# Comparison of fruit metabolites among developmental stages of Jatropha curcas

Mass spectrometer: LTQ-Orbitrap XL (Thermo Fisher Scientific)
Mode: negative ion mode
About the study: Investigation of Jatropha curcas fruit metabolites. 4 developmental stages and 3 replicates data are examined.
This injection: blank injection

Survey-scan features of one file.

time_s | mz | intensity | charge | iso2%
2672 | 822.488 | 5.3e4 | - | -
2672 | 509.277 | 3.6e4 | - | -
2672 | 486.285 | 3.6e4 | - | -
2672 | 447.250 | 3.2e4 | - | -
2673 | 323.171 | 4.2e4 | - | -
2673 | 417.092 | 3.8e4 | - | -
2675 | 124.980 | 5.9e4 | - | -
2675 | 408.262 | 5.6e4 | - | -
2675 | 577.081 | 4.1e4 | - | -
2675 | 387.256 | 3.2e4 | - | -
2677 | 444.922 | 5.2e4 | - | -
2677 | 220.965 | 5.1e4 | - | -
2677 | 584.354 | 4.3e4 | - | -
2677 | 627.268 | 3.8e4 | - | -
2677 | 466.301 | 3.4e4 | - | -
2679 | 518.262 | 4.4e4 | - | -
2680 | 566.254 | 5.5e4 | - | -
2680 | 661.399 | 5.1e4 | - | -
2680 | 528.291 | 3.8e4 | - | -
2680 | 1041.605 | 2.9e4 | - | -
2682 | 577.060 | 5.0e4 | - | -
2682 | 753.562 | 4.6e4 | - | -
2682 | 230.986 | 4.4e4 | - | -
2682 | 577.011 | 4.2e4 | - | -
2682 | 542.157 | 3.8e4 | - | -
2684 | 443.928 | 4.6e4 | - | -
2684 | 421.262 | 3.3e4 | - | -
2687 | 577.042 | 6.2e4 | - | -
2687 | 304.099 | 3.8e4 | - | -
2687 | 218.966 | 3.8e4 | - | -
2687 | 577.085 | 3.5e4 | - | -
2687 | 704.252 | 3.4e4 | - | -
2689 | 878.332 | 3.8e4 | - | -
2689 | 146.938 | 3.1e4 | - | -
2691 | 507.189 | 5.5e4 | - | -
2691 | 943.312 | 3.5e4 | - | -
2693 | 188.737 | 2.8e4 | - | -
2695 | 576.911 | 5.9e4 | - | -
2695 | 577.215 | 5.0e4 | - | -
2695 | 288.946 | 4.0e4 | - | -
2695 | 927.285 | 4.0e4 | - | -
2695 | 188.732 | 3.4e4 | - | -
2695 | 576.891 | 3.1e4 | - | -
2696 | 518.263 | 5.0e4 | - | -
2696 | 641.462 | 4.7e4 | - | -
2698 | 349.098 | 5.2e4 | - | -
2698 | 165.954 | 4.3e4 | - | -
2698 | 788.439 | 4.1e4 | - | -
2698 | 406.262 | 4.1e4 | - | -
2698 | 408.277 | 3.9e4 | - | -
2698 | 579.230 | 3.7e4 | - | -
2698 | 387.256 | 3.2e4 | - | -
2698 | 766.435 | 3.0e4 | - | -
2700 | 709.480 | 6.3e4 | - | -
2700 | 577.021 | 4.2e4 | - | -
2703 | 697.293 | 4.5e4 | - | -
2703 | 927.299 | 3.7e4 | - | -
2703 | 760.315 | 3.5e4 | - | -
2705 | 494.031 | 5.0e4 | - | -
2705 | 706.355 | 4.2e4 | - | -
2705 | 968.439 | 3.6e4 | - | -
2705 | 577.051 | 3.4e4 | - | -
2707 | 431.220 | 4.3e4 | - | -
2709 | 937.555 | 5.4e4 | - | -
2709 | 627.268 | 4.9e4 | - | -
2709 | 315.253 | 3.4e4 | - | -
2709 | 515.298 | 2.9e4 | - | -
2710 | 466.301 | 4.3e4 | - | -
2710 | 389.234 | 4.3e4 | - | -
2710 | 581.245 | 3.8e4 | - | -
2712 | 576.967 | 6.8e4 | - | -
2712 | 568.252 | 3.9e4 | - | -
2712 | 576.813 | 3.2e4 | - | -
2714 | 497.342 | 3.4e4 | - | -
2714 | 442.283 | 3.1e4 | - | -
2714 | 1137.653 | 3.0e4 | - | -
2714 | 689.571 | 2.9e4 | - | -
2716 | 408.262 | 4.5e4 | - | -
2716 | 868.447 | 3.1e4 | - | -
2718 | 715.220 | 4.0e4 | - | -
2718 | 1062.622 | 3.2e4 | - | -
2719 | 992.685 | 6.0e4 | - | -
2719 | 576.980 | 4.5e4 | - | -
2719 | 892.314 | 4.2e4 | - | -
2719 | 836.357 | 3.8e4 | - | -
2721 | 576.859 | 6.3e4 | - | -
2721 | 443.928 | 3.2e4 | - | -
2721 | 447.235 | 3.0e4 | - | -
2723 | 576.828 | 5.3e4 | - | -
2723 | 700.209 | 3.3e4 | - | -
2725 | 804.504 | 7.0e4 | - | -
2725 | 907.725 | 5.7e4 | - | -
2725 | 1100.680 | 5.7e4 | - | -
2725 | 1081.764 | 4.7e4 | - | -
2725 | 798.426 | 4.2e4 | - | -
2725 | 611.436 | 3.8e4 | - | -
2725 | 197.899 | 3.4e4 | - | -
2725 | 304.099 | 3.3e4 | - | -
2725 | 464.276 | 3.3e4 | - | -
2725 | 1041.633 | 3.1e4 | - | -
2726 | 577.013 | 5.2e4 | - | -
2726 | 407.250 | 4.8e4 | - | -
2726 | 577.046 | 3.2e4 | - | -
2726 | 680.375 | 3.1e4 | - | -
2728 | 288.946 | 4.3e4 | - | -
2728 | 807.323 | 4.0e4 | - | -
2728 | 576.791 | 4.0e4 | - | -
2728 | 669.460 | 3.8e4 | - | -
2728 | 1365.835 | 3.4e4 | - | -
2730 | 348.108 | 4.6e4 | - | -
2730 | 766.436 | 3.8e4 | - | -
2730 | 706.354 | 3.6e4 | - | -
2732 | 1053.284 | 3.7e4 | - | -
2732 | 584.352 | 3.4e4 | - | -
2732 | 1137.655 | 3.2e4 | - | -
2733 | 579.231 | 3.0e4 | - | -
2733 | 421.262 | 2.9e4 | - | -
2735 | 455.278 | 4.9e4 | - | -
2735 | 937.555 | 3.7e4 | - | -
2735 | 315.253 | 3.7e4 | - | -
2735 | 365.264 | 2.8e4 | - | -
2737 | 576.887 | 4.9e4 | - | -
2737 | 791.615 | 3.2e4 | - | -
2739 | 377.272 | 4.1e4 | - | -
2739 | 577.061 | 4.0e4 | - | -
2739 | 581.246 | 3.0e4 | - | -
2741 | 553.250 | 3.8e4 | - | -
2741 | 641.463 | 3.7e4 | - | -
2741 | 769.436 | 3.7e4 | - | -
2742 | 466.301 | 5.1e4 | - | -
2742 | 788.439 | 4.5e4 | - | -
2742 | 220.967 | 4.4e4 | - | -
2742 | 827.450 | 4.2e4 | - | -
2742 | 1081.765 | 3.9e4 | - | -
2742 | 831.593 | 3.7e4 | - | -
2742 | 456.271 | 3.5e4 | - | -
2742 | 834.346 | 3.5e4 | - | -
2742 | 411.097 | 3.4e4 | - | -
2744 | 408.262 | 6.6e4 | - | -
2744 | 1153.774 | 3.8e4 | - | -
2744 | 577.144 | 3.7e4 | - | -
2744 | 486.284 | 3.6e4 | - | -
2746 | 705.570 | 5.5e4 | - | -
2746 | 627.268 | 4.5e4 | - | -
2746 | 968.438 | 4.0e4 | - | -
2746 | 494.031 | 3.1e4 | - | -
2748 | 834.362 | 4.4e4 | - | -
2748 | 709.373 | 4.0e4 | - | -
2748 | 964.505 | 3.9e4 | - | -
2748 | 500.157 | 2.9e4 | - | -
2749 | 577.157 | 5.3e4 | - | -
2749 | 943.311 | 4.8e4 | - | -
2749 | 577.105 | 4.8e4 | - | -
2749 | 641.555 | 2.9e4 | - | -
2751 | 351.101 | 5.3e4 | - | -
2751 | 828.444 | 3.2e4 | - | -
2753 | 577.120 | 5.4e4 | - | -
2753 | 1062.620 | 4.1e4 | - | -
2753 | 577.250 | 3.7e4 | - | -
2753 | 868.446 | 3.5e4 | - | -
2755 | 577.234 | 5.5e4 | - | -
2755 | 577.193 | 5.2e4 | - | -
2756 | 222.963 | 2.9e4 | - | -
2756 | 643.317 | 2.8e4 | - | -
2758 | 455.277 | 6.2e4 | - | -
2758 | 321.173 | 5.7e4 | - | -
2758 | 442.284 | 4.7e4 | - | -
2758 | 489.245 | 3.4e4 | - | -
2758 | 681.334 | 3.3e4 | - | -
2760 | 188.706 | 6.2e4 | - | -
2760 | 577.213 | 5.6e4 | - | -
2760 | 715.220 | 4.3e4 | - | -
2760 | 443.928 | 4.3e4 | - | -
2760 | 936.562 | 4.2e4 | - | -
2760 | 520.337 | 3.7e4 | - | -
2762 | 577.006 | 5.7e4 | - | -
2762 | 230.986 | 3.2e4 | - | -
2762 | 425.326 | 3.2e4 | - | -
2764 | 471.264 | 6.6e4 | - | -
2764 | 584.353 | 4.6e4 | - | -
2764 | 397.234 | 3.2e4 | - | -
2764 | 751.537 | 3.1e4 | - | -
2765 | 264.967 | 6.3e4 | - | -
2765 | 520.261 | 4.7e4 | - | -
2765 | 528.292 | 4.7e4 | - | -
2765 | 597.312 | 4.6e4 | - | -
2765 | 130.992 | 4.1e4 | - | -
2767 | 577.027 | 6.5e4 | - | -
2767 | 564.239 | 5.4e4 | - | -
2767 | 389.236 | 4.8e4 | - | -
2767 | 507.188 | 4.3e4 | - | -
2767 | 576.943 | 3.6e4 | - | -
2767 | 579.230 | 3.4e4 | - | -
2767 | 306.107 | 3.1e4 | - | -
2769 | 796.471 | 5.0e4 | - | -
2769 | 377.272 | 4.2e4 | - | -
2769 | 577.054 | 4.1e4 | - | -
2769 | 641.462 | 3.0e4 | - | -
2771 | 970.437 | 3.6e4 | - | -
2771 | 407.254 | 3.2e4 | - | -
2772 | 577.083 | 3.6e4 | - | -
2774 | 349.098 | 6.0e4 | - | -
2774 | 326.187 | 3.4e4 | - | -
2774 | 463.254 | 3.3e4 | - | -
2774 | 376.296 | 2.9e4 | - | -
2776 | 655.442 | 4.6e4 | - | -
2776 | 304.099 | 2.9e4 | - | -
2778 | 835.613 | 3.3e4 | - | -
2779 | 577.221 | 4.7e4 | - | -
2779 | 704.250 | 4.7e4 | - | -
2779 | 798.424 | 4.4e4 | - | -
2779 | 823.490 | 4.4e4 | - | -
2779 | 892.315 | 4.3e4 | - | -
2779 | 541.250 | 3.8e4 | - | -
2779 | 440.280 | 3.2e4 | - | -
2781 | 836.356 | 4.2e4 | - | -
2781 | 434.238 | 3.6e4 | - | -
2783 | 576.897 | 4.8e4 | - | -
2783 | 456.270 | 4.2e4 | - | -
2783 | 793.459 | 3.5e4 | - | -
2783 | 740.531 | 3.5e4 | - | -
2785 | 576.863 | 6.7e4 | - | -
2785 | 954.748 | 3.5e4 | - | -
2786 | 408.263 | 6.7e4 | - | -
2786 | 576.878 | 3.7e4 | - | -
2786 | 801.529 | 3.6e4 | - | -
2786 | 576.802 | 3.0e4 | - | -
2788 | 1323.648 | 4.4e4 | - | -
2790 | 188.707 | 5.4e4 | - | -
2790 | 1100.681 | 4.2e4 | - | -
2790 | 444.922 | 4.0e4 | - | -
2790 | 185.001 | 3.6e4 | - | -
2790 | 496.349 | 3.1e4 | - | -
2790 | 869.447 | 2.9e4 | - | -
2792 | 689.572 | 4.2e4 | - | -
2792 | 679.499 | 3.6e4 | - | -
2792 | 1137.653 | 2.8e4 | - | -
2794 | 1154.776 | 5.0e4 | - | -
2794 | 1157.804 | 4.7e4 | - | -
2794 | 220.967 | 4.4e4 | - | -
2794 | 220.966 | 4.0e4 | - | -
2795 | 665.483 | 6.1e4 | - | -
2797 | 577.005 | 6.5e4 | - | -
2797 | 1099.678 | 5.2e4 | - | -
2797 | 715.221 | 4.9e4 | - | -
2797 | 279.163 | 4.3e4 | - | -
2797 | 520.261 | 4.0e4 | - | -
2797 | 197.906 | 3.0e4 | - | -
2797 | 798.425 | 3.0e4 | - | -
2797 | 1062.620 | 2.9e4 | - | -
2799 | 577.046 | 5.2e4 | - | -
2799 | 440.280 | 4.4e4 | - | -
2799 | 576.937 | 4.3e4 | - | -
2799 | 576.953 | 4.1e4 | - | -
2799 | 681.334 | 4.1e4 | - | -
2799 | 577.103 | 4.0e4 | - | -
2799 | 266.964 | 3.8e4 | - | -
2801 | 451.290 | 5.3e4 | - | -
2801 | 927.285 | 5.2e4 | - | -
2801 | 1323.648 | 4.9e4 | - | -
2801 | 464.276 | 3.9e4 | - | -
2801 | 1081.765 | 3.8e4 | - | -
2801 | 576.990 | 3.5e4 | - | -
2802 | 1148.694 | 4.1e4 | - | -
2802 | 754.395 | 3.3e4 | - | -
2804 | 577.136 | 5.1e4 | - | -
2804 | 700.208 | 4.9e4 | - | -
2804 | 661.399 | 4.6e4 | - | -
2804 | 443.928 | 4.4e4 | - | -
2804 | 425.326 | 3.4e4 | - | -
2804 | 380.976 | 2.9e4 | - | -
2806 | 747.507 | 5.7e4 | - | -
2806 | 716.594 | 3.6e4 | - | -
2806 | 577.275 | 3.1e4 | - | -
2806 | 601.343 | 2.8e4 | - | -
2808 | 595.965 | 6.0e4 | - | -
2808 | 564.238 | 4.2e4 | - | -
2808 | 130.992 | 3.6e4 | - | -
2808 | 577.315 | 3.5e4 | - | -
2808 | 993.680 | 3.2e4 | - | -
2809 | 469.293 | 4.7e4 | - | -
2809 | 188.732 | 3.2e4 | - | -
2811 | 471.264 | 5.6e4 | - | -
2811 | 528.290 | 3.2e4 | - | -
2811 | 964.431 | 3.2e4 | - | -
2811 | 465.269 | 3.2e4 | - | -
2813 | 869.450 | 3.7e4 | - | -
2815 | 1142.497 | 5.2e4 | - | -
2815 | 970.435 | 4.7e4 | - | -
2815 | 417.092 | 4.1e4 | - | -
2815 | 641.463 | 3.9e4 | - | -
2815 | 632.230 | 3.6e4 | - | -
2815 | 451.290 | 3.5e4 | - | -
2815 | 832.395 | 3.3e4 | - | -
2815 | 1093.744 | 3.0e4 | - | -
2817 | 552.257 | 5.2e4 | - | -
2817 | 349.098 | 4.8e4 | - | -
2817 | 577.148 | 3.5e4 | - | -
2817 | 1137.654 | 3.3e4 | - | -
2818 | 836.476 | 5.5e4 | - | -
2818 | 473.281 | 3.9e4 | - | -
2818 | 541.250 | 3.7e4 | - | -
2818 | 390.276 | 3.2e4 | - | -
2820 | 584.354 | 6.0e4 | - | -
2820 | 577.375 | 5.5e4 | - | -
2820 | 444.922 | 3.2e4 | - | -
2820 | 218.965 | 3.2e4 | - | -
2822 | 788.439 | 5.7e4 | - | -
2822 | 830.590 | 4.9e4 | - | -
2824 | 779.588 | 4.4e4 | - | -
2824 | 230.986 | 3.9e4 | - | -
2824 | 389.236 | 3.5e4 | - | -
2825 | 796.471 | 6.9e4 | - | -
2825 | 849.521 | 5.4e4 | - | -
2825 | 1027.765 | 4.1e4 | - | -
2825 | 577.435 | 3.2e4 | - | -
2825 | 462.909 | 2.8e4 | - | -
2827 | 395.238 | 5.8e4 | - | -
2827 | 1081.765 | 5.4e4 | - | -
2827 | 834.347 | 5.1e4 | - | -
2827 | 1099.678 | 4.8e4 | - | -
2827 | 577.166 | 4.4e4 | - | -
2829 | 577.227 | 6.1e4 | - | -
2829 | 425.326 | 4.4e4 | - | -
2829 | 403.251 | 3.4e4 | - | -
2829 | 197.900 | 3.0e4 | - | -
2831 | 407.251 | 4.6e4 | - | -
2831 | 641.559 | 3.3e4 | - | -
2832 | 729.236 | 2.8e4 | - | -
2834 | 577.296 | 4.1e4 | - | -
2834 | 865.532 | 3.1e4 | - | -
2834 | 900.466 | 2.9e4 | - | -
2836 | 953.746 | 6.9e4 | 1 | -
2836 | 793.458 | 5.5e4 | - | -
2836 | 542.157 | 5.3e4 | - | -
2836 | 708.370 | 4.2e4 | - | -
2836 | 577.316 | 4.2e4 | - | -
2836 | 566.253 | 3.3e4 | - | -
2836 | 188.735 | 3.1e4 | - | -
2838 | 405.267 | 6.5e4 | - | -
2838 | 519.317 | 5.0e4 | - | -
2838 | 577.327 | 4.8e4 | - | -
2838 | 496.349 | 4.7e4 | - | -
2838 | 1103.755 | 4.5e4 | - | -
2838 | 733.455 | 3.8e4 | - | -
2838 | 791.593 | 3.2e4 | - | -
2840 | 577.141 | 3.5e4 | - | -
2841 | 350.109 | 6.5e4 | - | -
2841 | 738.506 | 4.0e4 | - | -
2841 | 680.337 | 2.9e4 | - | -
2843 | 716.592 | 5.5e4 | - | -
2843 | 577.098 | 4.2e4 | - | -
2843 | 1100.683 | 3.9e4 | - | -
2843 | 779.516 | 3.6e4 | - | -
2843 | 348.109 | 3.3e4 | - | -
2843 | 824.363 | 3.2e4 | - | -
2845 | 528.293 | 3.8e4 | - | -
2845 | 467.212 | 3.6e4 | - | -
2847 | 577.012 | 5.6e4 | - | -
2847 | 471.265 | 4.7e4 | - | -
2847 | 218.958 | 4.4e4 | - | -
2847 | 661.398 | 3.6e4 | - | -
2848 | 165.954 | 4.6e4 | - | -
2848 | 1182.437 | 4.1e4 | - | -
2848 | 943.311 | 4.0e4 | - | -
2848 | 507.189 | 4.0e4 | - | -
2848 | 843.530 | 3.2e4 | - | -
2850 | 408.262 | 5.5e4 | - | -
2850 | 865.532 | 4.6e4 | - | -
2850 | 993.680 | 4.3e4 | - | -
2852 | 464.276 | 5.2e4 | - | -
2852 | 1032.573 | 4.9e4 | - | -
2852 | 577.238 | 4.8e4 | - | -
2852 | 469.293 | 3.2e4 | - | -
2852 | 1088.792 | 3.1e4 | - | -
2852 | 288.946 | 2.9e4 | - | -
2854 | 486.285 | 4.9e4 | - | -
2854 | 681.552 | 4.6e4 | - | -
2854 | 836.357 | 4.2e4 | - | -
2854 | 577.083 | 3.7e4 | - | -
2855 | 518.257 | 6.1e4 | - | -
2855 | 1148.693 | 4.5e4 | - | -
2855 | 851.512 | 4.2e4 | - | -
2855 | 489.245 | 4.0e4 | - | -
2857 | 455.278 | 6.6e4 | - | -
2857 | 377.272 | 3.8e4 | - | -
2857 | 434.238 | 3.7e4 | - | -
2859 | 577.208 | 6.7e4 | - | -
2859 | 188.708 | 5.2e4 | - | -
2859 | 927.299 | 5.0e4 | - | -
2859 | 443.258 | 2.8e4 | - | -
2861 | 188.707 | 6.0e4 | - | -
2861 | 286.949 | 4.5e4 | - | -
2861 | 564.238 | 4.0e4 | - | -
2861 | 698.295 | 3.4e4 | - | -
2863 | 580.962 | 6.3e4 | - | -
2863 | 716.592 | 4.4e4 | - | -
2863 | 632.230 | 4.1e4 | - | -
2863 | 197.904 | 3.7e4 | - | -
2864 | 223.959 | 5.9e4 | - | -
